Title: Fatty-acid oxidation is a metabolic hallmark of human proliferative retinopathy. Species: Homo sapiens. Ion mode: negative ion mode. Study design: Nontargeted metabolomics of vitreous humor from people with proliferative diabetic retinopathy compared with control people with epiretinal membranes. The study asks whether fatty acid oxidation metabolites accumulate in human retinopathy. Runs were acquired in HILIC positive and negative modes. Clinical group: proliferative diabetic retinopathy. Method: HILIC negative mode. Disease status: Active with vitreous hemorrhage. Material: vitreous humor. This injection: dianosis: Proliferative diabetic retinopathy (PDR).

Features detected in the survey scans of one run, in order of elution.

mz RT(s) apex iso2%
189.077 418 1.7e5 -
230.067 418 1.5e5 -
205.072 419 3.5e5 -
212.067 419 3.0e5 -
175.050 419 1.3e5 -
142.020 420 6.4e5 -
187.061 420 2.4e5 -
194.013 420 1.9e5 -
136.991 421 2.6e5 -
243.160 421 1.9e5 -
116.072 422 2.0e5 -
175.036 422 1.3e5 -
130.051 422 5.1e5 -
175.051 422 1.5e5 -
105.019 422 7.9e5 -
142.999 423 1.6e5 -
117.019 423 3.8e5 -
88.040 423 2.1e5 -
114.020 424 2.1e5 -
142.999 424 1.6e5 -
145.051 424 6.0e5 -
159.066 424 4.2e5 -
76.970 424 1.7e6 -
115.004 424 1.2e6 -
108.996 424 1.1e6 -
142.020 424 6.6e5 -
119.017 424 4.3e5 -
191.020 424 2.2e5 -
172.952 424 2.1e5 -
187.098 425 5.9e5 -
99.045 425 4.0e5 -
173.046 425 3.9e5 -
173.082 425 2.8e5 -
175.061 425 2.8e5 -
142.999 425 1.9e5 -
105.019 425 8.9e5 -
201.113 425 1.3e5 -
191.056 425 3.1e5 -
175.051 425 1.5e5 -
117.019 426 4.0e5 -
76.970 426 1.4e6 -
115.004 426 1.1e6 -
554.372 426 1.9e5 -
145.051 426 7.1e5 -
157.051 426 1.9e5 -
142.999 426 1.7e5 -
115.004 428 1.4e6 -
117.019 428 9.8e5 -
156.013 428 8.1e5 -
127.001 428 2.6e5 -
142.999 428 1.6e5 -
175.035 428 1.7e5 -
152.986 429 1.8e5 -
147.030 430 1.6e6 -
87.045 430 3.4e5 -
89.024 430 1.7e6 -
177.040 430 1.2e6 -
108.996 430 1.1e6 -
271.064 430 1.8e5 -
175.035 430 1.4e5 -
113.024 430 1.3e5 -
129.019 430 4.9e5 -
175.051 430 1.5e5 -
119.017 431 4.1e5 -
408.284 431 2.5e5 -
73.029 431 1.2e6 -
135.030 431 4.2e5 -
129.019 432 4.0e5 -
133.014 432 3.5e5 -
142.999 432 1.8e5 -
115.004 432 1.4e6 -
132.996 432 2.2e5 -
118.023 432 6.2e5 -
212.065 433 3.0e5 -
99.009 433 9.1e5 -
135.030 434 8.6e5 -
73.029 434 1.8e6 -
108.996 434 1.2e6 -
172.950 434 2.4e5 -
142.999 434 1.6e5 -
76.970 435 1.7e6 -
205.036 435 3.5e5 -
266.018 435 4.2e5 -
134.018 436 5.9e5 -
108.996 436 9.5e5 -
71.014 436 4.5e5 -
135.030 437 1.6e6 -
112.040 437 4.6e5 -
172.950 437 2.1e5 -
108.996 437 9.5e5 -
163.025 437 3.2e5 -
157.012 437 1.4e5 -
99.045 439 1.2e6 -
133.017 439 2.2e5 -
112.040 439 9.4e5 -
117.019 440 1.5e6 -
105.019 440 8.4e5 -
212.065 440 3.5e5 -
172.951 440 2.7e5 -
190.018 440 2.4e5 -
175.035 440 1.8e5 -
142.999 440 1.7e5 -
486.316 440 1.6e5 -
175.051 440 1.4e5 -
108.996 441 1.1e6 -
143.035 441 1.7e5 -
351.094 441 1.4e5 -
357.062 441 4.0e5 -
115.040 442 2.5e5 -
108.996 442 9.5e5 -
149.009 442 3.8e5 -
105.019 443 7.3e5 -
115.004 443 1.2e6 -
105.019 443 8.4e5 -
103.004 444 4.5e5 -
89.024 444 1.7e6 -
172.951 444 2.2e5 -
173.082 444 2.1e5 -
142.999 444 1.9e5 -
175.035 444 1.4e5 -
175.051 445 1.5e5 -
76.970 445 1.4e6 -
87.045 445 5.8e5 -
108.996 445 9.6e5 -
175.061 446 8.9e5 -
172.952 446 2.0e5 -
175.036 446 1.4e5 -
212.066 446 3.0e5 -
172.951 447 2.3e5 -
142.999 447 1.4e5 -
115.004 448 1.1e6 -
224.062 448 3.9e5 -
175.035 448 1.5e5 -
108.996 448 9.5e5 -
73.029 449 1.1e6 -
131.035 449 1.5e6 -
108.996 449 9.8e5 -
129.019 449 3.6e5 -
73.029 449 1.2e6 -
73.029 450 1.1e6 -
105.019 451 7.0e5 -
175.051 451 1.3e5 -
239.092 451 7.6e5 -
108.996 452 9.7e5 -
115.004 452 1.3e6 -
71.014 452 4.3e5 -
238.078 452 3.9e5 -
133.014 452 3.8e5 -
191.056 452 1.8e5 -
142.999 453 1.4e5 -
175.051 453 1.3e5 -
156.013 453 8.4e5 -
105.019 453 7.7e5 -
136.991 453 2.8e5 -
85.029 453 6.4e5 -
138.971 453 4.2e5 -
172.951 453 2.5e5 -
175.035 453 1.5e5 -
205.072 454 1.9e5 -
115.004 454 1.3e6 -
267.124 454 4.0e5 -
85.029 455 1.2e6 -
171.007 455 1.3e5 -
89.024 456 1.7e6 -
85.029 456 1.1e6 -
165.041 456 6.4e5 -
209.031 456 3.4e5 -
154.966 456 1.5e5 -
373.039 456 1.4e5 -
105.019 457 8.1e5 -
115.004 457 1.1e6 -
342.062 457 1.7e5 -
145.014 458 1.6e5 -
129.019 459 1.1e6 -
172.950 459 2.6e5 -
115.004 459 9.5e5 -
157.051 459 2.1e5 -
485.313 460 6.1e5 -
119.017 460 3.9e5 -
89.024 460 1.7e6 -
212.086 461 3.2e5 -
145.014 461 1.8e5 -
175.051 461 1.5e5 -
172.952 461 2.9e5 -
115.004 461 9.5e5 -
71.014 461 3.1e5 -
89.024 462 1.6e6 -
142.020 462 4.4e5 -
175.036 462 1.6e5 -
175.050 462 1.7e5 -
108.996 463 8.9e5 -
89.024 463 1.5e6 -
172.951 463 2.6e5 -
254.020 463 1.5e5 -
98.956 464 6.7e5 -
172.951 464 2.9e5 -
108.996 465 1.3e6 -
77.970 465 1.5e5 -
89.024 466 1.7e6 -
156.001 466 1.8e5 -
209.031 466 2.3e5 -
118.999 466 1.6e5 -
108.996 466 1.1e6 -
194.928 466 8.5e5 -
208.935 466 5.0e5 -
196.062 466 4.2e5 -
127.077 466 3.9e5 -
143.035 466 3.8e5 -
200.945 466 1.7e5 -
286.912 466 1.6e5 -
142.999 466 1.6e5 -
235.953 466 1.4e5 -
252.915 466 8.2e5 -
145.014 466 6.3e5 -
101.024 466 5.5e5 -
116.929 466 5.3e5 -
133.014 466 3.5e5 -
178.963 466 3.5e5 -
118.942 466 3.3e5 -
340.931 466 3.0e5 -
99.045 466 2.4e5 -
291.021 466 2.3e5 -
270.925 466 1.8e5 -
330.892 466 1.4e5 -
216.909 467 5.1e5 -
174.938 467 4.5e5 -
97.959 467 3.1e5 -
262.953 467 2.3e5 -
172.070 467 1.6e5 -
191.020 467 2.8e5 -
210.932 467 2.0e5 -
89.024 467 1.6e6 -
95.980 467 4.7e5 -
99.009 467 1.5e5 -
115.004 468 8.0e5 -
129.019 468 2.2e5 -
117.019 468 4.3e5 -
122.025 469 6.8e5 -
187.061 469 1.6e5 -
172.950 469 2.4e5 -
166.015 469 7.8e5 -
122.025 470 7.9e5 -
117.019 470 4.5e5 -
103.004 470 3.3e5 -
108.996 470 9.5e5 -
89.024 471 1.6e6 -
514.303 471 2.4e5 -
416.270 472 1.5e5 -
105.019 472 7.6e5 -
76.970 473 1.7e6 -
89.024 473 1.6e6 -
108.996 473 9.9e5 -
172.950 473 2.7e5 -
175.035 473 1.3e5 -
172.952 473 2.8e5 -
467.302 473 1.5e5 -
117.019 473 4.7e5 -
230.997 474 1.7e5 -
175.035 474 1.5e5 -
122.025 474 1.6e5 -
89.024 475 1.7e6 -
71.014 475 2.4e5 -
115.004 475 6.2e5 -
142.999 475 1.5e5 -
108.996 475 9.9e5 -
175.051 475 1.5e5 -
220.065 475 1.5e5 -
351.094 475 1.3e5 -
493.318 475 2.9e5 -
390.255 475 2.1e5 -
537.344 477 2.0e5 -
105.019 477 7.6e5 -
130.087 477 1.4e5 -
254.982 477 1.7e6 5
172.950 477 3.2e5 -
175.035 477 1.6e5 -
205.054 477 1.4e5 -
291.102 477 1.4e5 -
108.996 478 9.2e5 -
175.051 478 1.4e5 -
89.024 480 1.6e6 -
212.062 481 1.3e5 -
115.004 481 5.3e5 -
96.976 481 4.3e5 -
434.300 481 1.9e5 -
89.024 482 1.6e6 -
175.035 483 1.6e5 -
214.079 483 1.4e5 -
255.017 483 1.4e5 -
95.980 483 4.7e5 -
117.019 483 4.4e5 -
254.020 483 1.5e5 -
173.962 484 1.4e5 -
108.996 484 9.2e5 -
172.951 484 2.7e5 -
175.036 484 1.4e5 -
121.030 484 2.6e5 -
76.970 485 1.7e6 -
216.981 485 6.0e5 -
212.065 486 3.4e5 -
172.950 486 3.3e5 -
121.030 486 7.7e5 -
175.051 487 1.3e5 -
105.019 487 7.4e5 -
156.991 487 3.6e5 -
89.024 487 1.6e6 -
135.030 487 1.9e5 -
105.019 488 7.2e5 -
115.004 488 5.8e5 -
108.996 489 7.6e5 -
305.034 489 1.9e5 -
175.051 489 1.4e5 -
119.017 490 4.2e5 -
108.996 491 7.9e5 -
172.951 491 3.0e5 -
175.036 491 1.3e5 -
175.037 492 1.4e5 -
175.051 492 1.4e5 -
89.024 493 1.6e6 -
103.004 493 2.6e5 -
433.105 494 1.5e5 -
76.970 494 1.7e6 -
172.951 494 3.2e5 -
135.045 494 1.8e5 -
179.035 495 6.2e5 -
119.017 495 3.9e5 -
137.024 495 2.1e5 -
135.045 496 2.3e5 -
175.035 497 1.5e5 -
105.019 497 5.5e5 -
254.982 497 1.6e6 5
89.024 497 1.5e6 -
112.937 497 6.3e5 -
71.014 498 1.9e5 -
89.024 499 1.6e6 -
175.051 499 1.4e5 -
112.937 499 9.3e5 -
108.996 500 7.3e5 -
224.971 500 1.8e5 -
116.929 500 4.5e5 -
105.019 502 6.8e5 -
212.065 502 3.1e5 -
172.950 502 3.0e5 -
253.021 502 1.6e6 -
177.040 502 7.8e5 -
121.030 502 4.9e5 -
142.020 502 3.6e5 -
172.952 502 2.9e5 -
472.163 502 2.3e5 -
327.063 502 1.5e5 -
105.019 503 6.4e5 -
121.030 503 4.5e5 -
471.159 504 8.5e5 -
116.929 505 4.5e5 -
175.051 505 1.6e5 -
172.950 506 3.1e5 -
172.952 506 3.0e5 -
95.980 506 4.4e5 -
89.024 506 1.6e6 -
116.929 506 5.0e5 -
121.030 506 4.0e5 -
172.964 506 3.5e5 -
73.029 507 1.4e5 -
108.996 507 8.3e5 -
115.004 507 4.4e5 -
117.019 507 4.1e5 -
142.020 507 3.2e5 -
96.970 508 6.0e5 -
78.959 509 4.5e5 -
89.024 510 1.5e6 -
115.004 510 4.6e5 -
105.019 511 7.0e5 -
116.929 511 5.9e5 -
261.007 511 1.6e5 -
78.959 512 1.0e6 -
95.980 512 5.6e5 -
178.973 512 2.1e5 -
135.030 512 2.0e5 -
172.951 512 3.3e5 -
174.947 512 1.2e6 -
116.929 513 6.0e5 -
78.959 513 1.0e6 -
133.014 513 1.9e5 -
142.020 513 2.5e5 -
89.024 514 1.4e6 -
142.020 515 2.6e5 -
165.019 515 5.1e5 -
121.030 515 3.3e5 -
73.029 517 1.4e5 -
116.929 517 6.8e5 -
142.020 517 3.2e5 -
103.004 517 2.2e5 -
89.024 517 1.5e6 -
117.019 518 3.9e5 -
172.951 518 3.5e5 -
136.991 518 3.2e5 -
105.019 518 7.2e5 -
142.020 519 2.8e5 -
95.980 520 5.4e5 -
172.952 520 3.1e5 -
